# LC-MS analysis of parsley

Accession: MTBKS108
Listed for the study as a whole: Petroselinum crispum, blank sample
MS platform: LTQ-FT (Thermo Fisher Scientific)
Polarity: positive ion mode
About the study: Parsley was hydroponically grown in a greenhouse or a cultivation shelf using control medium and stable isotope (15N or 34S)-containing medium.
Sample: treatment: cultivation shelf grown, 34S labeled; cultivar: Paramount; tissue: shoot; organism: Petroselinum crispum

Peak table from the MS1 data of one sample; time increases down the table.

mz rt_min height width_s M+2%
451.1254 48.62 7.4e4 15 -
675.8519 48.62 6.8e4 13 -
686.5636 48.62 6.2e4 15 -
684.6228 48.62 3.6e4 24 -
677.7437 48.62 3.4e4 22 -
682.2182 48.62 2.0e4 33 -
429.1328 48.62 1.9e4 17 -
549.1296 48.65 6.1e4 22 -
490.1969 48.65 4.9e4 15 -
460.1860 48.65 4.5e4 19 -
446.1596 48.65 3.9e4 11 -
681.0766 48.65 3.1e4 37 -
552.4465 48.65 2.8e4 20 -
581.5186 48.65 2.8e4 15 -
526.1398 48.65 2.4e4 26 -
649.9329 48.65 2.3e4 15 -
681.0603 48.65 2.3e4 35 -
682.2204 48.65 1.9e4 19 -
681.0011 48.65 1.7e4 26 -
610.5657 48.65 1.5e4 65 -
446.1490 48.65 1.5e4 17 -
874.3124 48.68 1.3e5 13 9
497.1187 48.68 9.8e4 13 -
340.8414 48.68 4.7e4 15 -
1364.3718 48.68 4.1e4 33 -
681.0368 48.68 3.3e4 26 -
649.9416 48.68 2.9e4 22 -
690.5604 48.68 2.8e4 26 -
135.8644 48.68 2.3e4 11 -
682.2103 48.68 2.1e4 21 -
895.2390 48.68 2.0e4 15 -
247.0979 48.68 1.9e4 21 -
1361.2699 48.68 1.7e4 22 -
249.0620 48.68 1.5e4 22 -
659.1911 48.71 4.3e4 13 -
479.1081 48.71 3.7e4 13 -
613.8284 48.71 3.5e4 21 -
681.0295 48.71 2.7e4 22 -
879.2701 48.71 2.2e4 19 -
289.1090 48.71 1.5e4 19 -
677.2025 48.74 9.6e4 13 15
523.3533 48.74 7.5e4 11 -
675.8370 48.74 4.3e4 17 -
686.5796 48.74 3.8e4 22 -
552.4537 48.74 3.2e4 22 -
526.1468 48.74 2.9e4 26 -
857.2862 48.74 2.6e4 15 -
375.1103 48.74 1.9e4 24 -
409.2275 48.74 1.7e4 19 -
441.9651 48.74 1.7e4 24 -
1109.3177 48.77 1.2e5 22 13
522.2291 48.77 6.4e4 15 -
340.1231 48.77 4.9e4 18 -
710.3500 48.77 3.4e4 15 -
647.2790 48.77 3.1e4 15 -
706.2680 48.77 3.0e4 15 -
677.4447 48.77 2.8e4 18 -
701.2896 48.80 8.1e4 16 -
680.3234 48.80 4.6e4 15 -
679.0897 48.80 3.0e4 15 -
679.5117 48.80 2.9e4 11 -
681.4345 48.80 2.9e4 13 -
613.8446 48.80 2.4e4 46 -
552.4625 48.80 2.0e4 16 -
649.9528 48.80 1.9e4 48 -
680.3417 48.80 1.5e4 15 -
339.9078 48.80 1.5e4 9 -
1331.3556 48.80 1.5e4 11 -
695.3023 48.86 3.6e4 20 -
651.1411 48.89 6.7e4 18 6
642.2027 48.89 6.5e4 16 -
679.2694 48.89 4.6e4 9 -
1364.3560 48.89 3.2e4 14 -
652.1390 48.89 1.9e4 18 -
521.3369 48.92 1.7e4 16 -
642.1814 48.92 1.7e4 20 -
1332.3435 48.95 1.9e4 13 -
823.2385 48.98 5.2e4 15 -
1331.3385 48.98 2.4e4 13 41
464.2521 49.04 3.0e4 14 -
651.1782 49.04 1.6e4 19 -
651.1396 49.08 4.9e4 56 -
1417.3369 49.08 4.7e4 17 -
693.2826 49.11 5.4e4 16 -
1165.3043 49.11 1.6e4 16 -
738.1358 49.15 5.0e4 16 9
1473.3325 49.15 1.7e4 16 26
435.1314 49.21 2.1e4 16 -
504.2838 49.25 1.2e5 14 -
497.1821 49.25 1.7e4 14 -
995.3130 49.28 6.6e4 10 7
545.2055 49.35 5.9e4 12 -
651.1366 49.42 5.1e4 32 -
651.1147 49.42 2.0e4 55 -
651.1785 49.42 1.9e4 40 -
609.3521 49.45 5.9e4 13 -
464.2517 49.45 1.8e4 28 -
449.2405 49.49 1.1e5 13 -
317.1971 49.49 8.3e4 13 -
487.1971 49.49 1.6e4 15 -
486.2576 49.52 3.9e4 11 -
737.1392 49.52 3.6e4 26 -
535.1116 49.56 3.5e4 19 -
713.3284 49.60 5.3e4 15 -
565.1591 49.60 4.8e4 36 -
521.3347 49.63 8.1e4 13 -
538.3621 49.63 2.0e4 15 -
553.1584 49.67 1.3e5 13 2
683.3899 49.70 4.9e4 13 -
597.2582 49.70 3.5e4 11 -
607.1698 49.70 3.3e4 11 -
632.2961 49.70 2.0e4 11 -
579.2475 49.70 1.5e4 13 -
436.2203 49.74 2.0e4 13 -
483.1893 49.78 3.3e4 15 -
755.4138 49.78 2.5e4 19 -
1169.2793 49.81 4.3e4 22 20
1255.2854 49.81 3.2e4 17 21
614.0653 49.81 2.3e4 22 -
519.2351 49.84 2.4e4 16 -
1199.2933 49.84 2.0e4 25 -
271.0613 49.91 1.4e5 18 -
515.6103 49.91 4.3e4 16 -
522.6609 49.91 3.9e4 16 -
103.8250 49.91 2.8e4 16 -
1285.2946 49.91 2.5e4 16 19
515.6234 49.91 2.0e4 10 -
522.6495 49.91 1.8e4 16 -
522.6735 49.91 1.8e4 14 -
512.1440 49.91 1.5e4 10 -
741.2109 49.95 2.5e4 16 -
518.9888 49.95 2.4e4 16 -
526.2643 49.95 1.5e4 10 -
630.3016 50.04 1.2e5 14 -
459.2256 50.04 3.6e4 23 -
595.2647 50.04 2.2e4 14 -
559.1497 50.04 2.1e4 27 -
665.2143 50.04 1.9e4 12 -
395.0998 50.08 1.7e4 27 -
537.2216 50.11 4.3e4 13 -
466.2672 50.11 2.9e4 13 -
555.2322 50.11 2.8e4 17 -
361.1877 50.11 1.5e4 15 -
407.0839 50.15 6.6e4 15 -
707.2238 50.15 2.7e4 13 -
653.1655 50.19 1.1e5 38 -
651.1414 50.19 2.4e4 39 -
763.2499 50.19 1.9e4 13 -
565.1591 50.27 4.3e4 41 -
586.2630 50.27 2.1e4 13 -
695.2235 50.27 1.9e4 11 -
609.3518 50.30 5.9e4 13 -
442.2670 50.34 4.7e4 14 -
339.0936 50.37 7.1e4 12 -
1037.2302 50.37 3.9e4 12 12
393.1563 50.37 1.8e4 15 -
525.1997 50.40 1.4e5 12 2
654.3015 50.47 8.4e4 12 -
1067.2405 50.47 5.2e4 12 10
501.1480 50.47 2.5e4 17 -
550.1425 50.50 1.7e4 25 -
423.1673 50.54 9.1e4 13 -
677.2630 50.61 3.2e4 13 -
565.1234 50.61 2.5e4 19 -
677.2386 50.61 1.8e4 15 -
675.2720 50.61 1.6e4 17 -
677.7889 50.65 3.4e4 11 -
709.2773 50.65 2.2e4 17 -
818.2223 50.69 2.6e4 15 14
693.1728 50.69 2.2e4 17 -
765.3052 50.69 1.8e4 21 -
421.2095 50.72 5.6e4 14 -
385.1881 50.72 3.1e4 14 -
403.1988 50.72 2.8e4 14 -
1225.4189 50.72 2.4e4 15 27
525.2374 50.79 1.9e4 14 -
545.3062 50.79 1.7e4 8 -
301.0721 50.82 9.6e4 21 -
109.8273 50.82 1.6e4 15 -
1199.2916 50.85 3.3e4 21 18
644.0763 50.85 2.4e4 19 14
557.1920 50.85 1.9e4 12 -
575.2024 50.85 1.8e4 17 -
610.2400 50.89 6.7e4 15 -
593.2134 50.89 5.3e4 17 -
779.2110 50.92 1.0e5 15 5
468.2165 50.92 2.1e4 19 -
571.1344 50.92 1.8e4 21 -
495.1534 50.96 2.1e4 15 -
851.2686 51.00 1.6e4 12 -
541.2524 51.04 2.2e4 18 -
460.1836 51.08 1.1e5 16 -
442.2668 51.08 5.9e4 13 -
425.1463 51.08 5.9e4 16 -
443.1572 51.08 4.1e4 16 -
481.1135 51.08 2.7e4 13 -
407.1355 51.08 2.3e4 16 -
649.2554 51.08 1.7e4 25 -
476.1783 51.11 9.1e4 16 -
497.1082 51.11 2.8e4 16 -
651.1360 51.15 2.6e4 160 6
500.2727 51.15 2.1e4 13 -
588.2781 51.18 6.7e4 13 -
529.2406 51.18 5.1e4 11 -
607.3359 51.18 1.8e4 13 -
651.1416 51.22 1.7e4 46 9
767.2079 51.26 5.4e4 13 -
695.2969 51.29 3.5e4 16 -
439.2557 51.29 2.2e4 12 -
693.2804 51.33 4.4e4 22 -
487.1961 51.41 5.5e4 20 -
914.5031 51.41 2.9e4 18 -
935.3259 51.41 2.6e4 14 -
631.2060 51.45 9.1e4 15 3
295.1034 51.45 8.5e4 9 -
494.2989 51.45 1.6e4 22 -
890.5028 51.49 1.2e5 11 5
676.3175 51.49 1.8e4 9 -
293.1969 51.52 5.7e4 8 -
574.3103 51.59 7.2e4 10 -
663.3071 51.59 4.5e4 12 -
427.1468 51.59 4.2e4 12 -
887.4327 51.59 3.8e4 15 21
821.3712 51.59 3.6e4 10 -
587.2949 51.59 2.0e4 12 -
559.1906 51.59 1.7e4 12 -
425.2399 51.62 1.3e5 15 -
664.3171 51.62 1.3e5 12 -
876.4353 51.62 9.2e4 10 -
447.2221 51.62 7.5e4 17 -
293.1969 51.62 6.4e4 8 -
902.3877 51.62 5.7e4 15 9
470.2985 51.62 5.6e4 15 -
1088.5543 51.62 4.6e4 10 -
871.4578 51.62 4.3e4 15 -
656.3316 51.62 3.8e4 15 -
868.4494 51.62 3.3e4 10 -
717.4316 51.62 3.0e4 15 -
873.4349 51.62 2.4e4 19 22
849.4756 51.62 1.7e4 12 -
452.2001 51.66 9.5e4 17 -
444.2137 51.66 3.5e4 19 -
671.1655 51.66 1.7e4 13 -
1045.2537 51.69 6.6e4 13 7
478.1520 51.69 3.9e4 21 -
651.1432 51.73 1.6e4 44 -
407.0836 51.76 1.0e5 15 -
699.2906 51.76 2.5e4 15 -
695.1603 51.84 4.3e4 20 6
416.1936 51.84 2.1e4 16 -
449.2402 51.87 8.4e4 13 -
287.1864 51.87 3.4e4 13 -
317.1971 51.87 2.0e4 16 -
487.1967 51.87 1.7e4 18 -
695.1660 51.91 3.0e4 16 9
695.2069 51.91 2.1e4 16 -
695.1586 51.95 4.1e4 16 7
429.1409 52.03 7.0e4 16 -
446.1678 52.03 5.7e4 14 -
393.1198 52.03 2.1e4 14 -
411.1307 52.03 1.9e4 16 -
519.1158 52.07 2.9e4 71 -
483.1369 52.07 2.4e4 14 -
467.0973 52.07 1.9e4 16 -
637.1800 52.15 2.3e4 14 -
579.2474 52.18 1.1e5 12 2
819.3142 52.23 1.6e4 14 -
641.1534 52.31 1.2e5 14 2
533.1977 52.35 2.2e4 12 15
857.2192 52.35 1.7e4 15 -
723.1802 52.39 9.5e4 17 3
641.2684 52.59 9.8e4 21 3
783.2388 52.59 6.6e4 16 5
751.2483 52.59 6.4e4 13 5
658.2951 52.59 4.8e4 21 -
444.1518 52.59 1.9e4 16 -
880.0852 52.64 1.4e5 19 -
880.6859 52.64 7.1e4 19 -
720.1942 52.64 2.5e4 16 -
1099.6061 52.69 1.4e5 19 -
880.4853 52.69 1.3e5 21 -
466.2664 52.69 8.5e4 16 -
880.8879 52.69 3.1e4 21 -
473.2402 52.69 2.2e4 14 -
879.8855 52.77 3.4e4 24 -
857.2191 52.82 3.7e4 13 -
721.2381 52.82 1.5e4 15 -
497.2039 52.82 1.5e4 15 -
659.2586 52.86 1.6e4 15 -
633.2587 52.90 2.5e4 48 -
207.1596 52.90 1.8e4 23 -
677.2852 52.94 3.6e4 15 -
851.2661 52.94 2.6e4 12 -
781.2237 52.94 2.2e4 20 -
647.2740 52.98 7.7e4 15 -
663.2695 52.98 1.8e4 15 -
324.2083 52.98 1.7e4 204 -
514.2881 53.06 1.7e4 14 -
827.2077 53.11 8.9e4 17 -
635.1421 53.11 2.2e4 17 -
526.1942 53.11 1.7e4 14 -
442.2664 53.18 4.2e4 14 -
538.2206 53.18 4.0e4 14 -
473.1461 53.18 2.0e4 22 -
1043.3100 53.18 1.6e4 12 15
592.2989 53.22 6.1e4 14 -
575.2725 53.22 2.0e4 14 -
557.2618 53.22 1.6e4 12 -
721.2377 53.35 1.6e4 12 -
575.1417 53.38 8.3e4 24 -
592.1685 53.38 4.2e4 22 -
666.2883 53.38 3.5e4 12 -
653.2468 53.42 1.9e4 14 -
429.1043 53.42 1.6e4 22 -
805.2222 53.51 1.3e5 17 -
865.3539 53.51 3.6e4 14 6
879.2974 53.55 3.4e4 14 6
797.1969 53.59 9.3e4 14 6
619.2793 53.59 6.4e4 14 -
456.2821 53.62 2.7e4 26 -
807.2029 53.70 8.8e4 14 9
333.1180 53.70 1.8e4 19 -
661.2901 53.78 4.8e4 14 -
595.1471 53.82 1.3e5 17 3
635.1999 53.82 3.7e4 12 -
763.2126 53.82 1.7e4 14 -
514.2879 53.86 4.3e4 14 -
995.3815 53.86 2.9e4 12 11
801.2282 53.90 5.2e4 27 6
653.3412 53.90 1.9e4 12 -
649.2905 53.98 1.7e4 19 15
324.2081 54.02 1.6e4 98 -
665.1745 54.06 1.8e4 12 -
528.2673 54.06 1.6e4 12 -
547.1604 54.11 2.1e4 17 -
679.3011 54.11 2.0e4 22 -
509.2038 54.15 7.7e4 17 -
526.2304 54.15 6.5e4 17 -
309.1341 54.15 1.8e4 17 -
951.3557 54.23 1.1e5 17 5
642.1853 54.23 5.4e4 14 -
602.2939 54.23 1.9e4 12 -
1027.3150 54.27 7.8e4 12 8
625.1365 54.27 4.5e4 17 -
663.1150 54.27 2.5e4 17 -
625.1748 54.27 1.9e4 17 -
476.1804 54.27 1.9e4 12 -
490.1726 54.31 1.2e5 24 2
1023.3403 54.31 8.4e4 12 8
511.1027 54.31 1.5e4 24 -
685.1803 54.35 4.7e4 15 3
677.2849 54.43 2.2e4 19 -
536.4177 54.47 4.7e4 12 -
675.2688 54.51 8.4e4 17 -
581.2613 54.55 1.0e5 15 2
456.2815 54.59 1.2e5 19 -
563.1415 54.71 1.2e5 15 2
807.2385 54.79 1.3e5 17 6
549.2328 54.79 1.1e5 14 3
533.2588 54.79 8.4e4 14 -
733.2014 54.79 5.4e4 12 -
1005.2736 54.83 3.9e4 14 11
634.2166 54.91 1.1e5 25 -
454.1447 54.91 4.5e4 23 -
523.2313 54.91 3.1e4 18 -
618.1932 54.95 8.8e4 25 -
1175.3352 55.02 3.5e4 16 19
436.1260 55.02 3.3e4 25 -
541.1371 55.02 2.4e4 18 -
604.2061 55.02 2.2e4 22 -
847.2372 55.02 1.7e4 18 -
470.1950 55.02 1.7e4 14 -
1011.2874 55.02 1.6e4 16 -
797.1991 55.02 1.5e4 20 13
747.2551 55.06 1.0e5 14 5
584.2475 55.06 9.2e4 14 -
395.0900 55.06 6.1e4 27 -
586.1079 55.06 4.5e4 22 -
471.1521 55.06 3.9e4 23 -
583.1061 55.06 2.3e4 29 -
377.0884 55.06 1.8e4 22 -
559.1298 55.10 1.1e5 29 7
654.0944 55.10 7.2e4 29 7
581.1299 55.10 6.6e4 29 -
576.1569 55.10 1.8e4 29 -
666.2897 55.13 3.9e4 9 -
612.0599 55.13 3.3e4 29 -
831.2405 55.13 2.8e4 16 -
397.1029 55.13 2.5e4 18 -
578.1219 55.17 2.0e4 27 -
1120.3031 55.17 1.6e4 22 -
397.1040 55.21 2.6e4 25 -
562.1561 55.21 2.4e4 27 -
1141.3523 55.25 1.9e4 18 -
456.2822 55.32 3.9e4 21 -
839.2655 55.32 2.6e4 13 -
1048.3169 55.32 1.7e4 16 -
643.2792 55.32 1.6e4 18 -
490.1726 55.36 1.2e5 18 3
309.0978 55.36 4.4e4 16 -
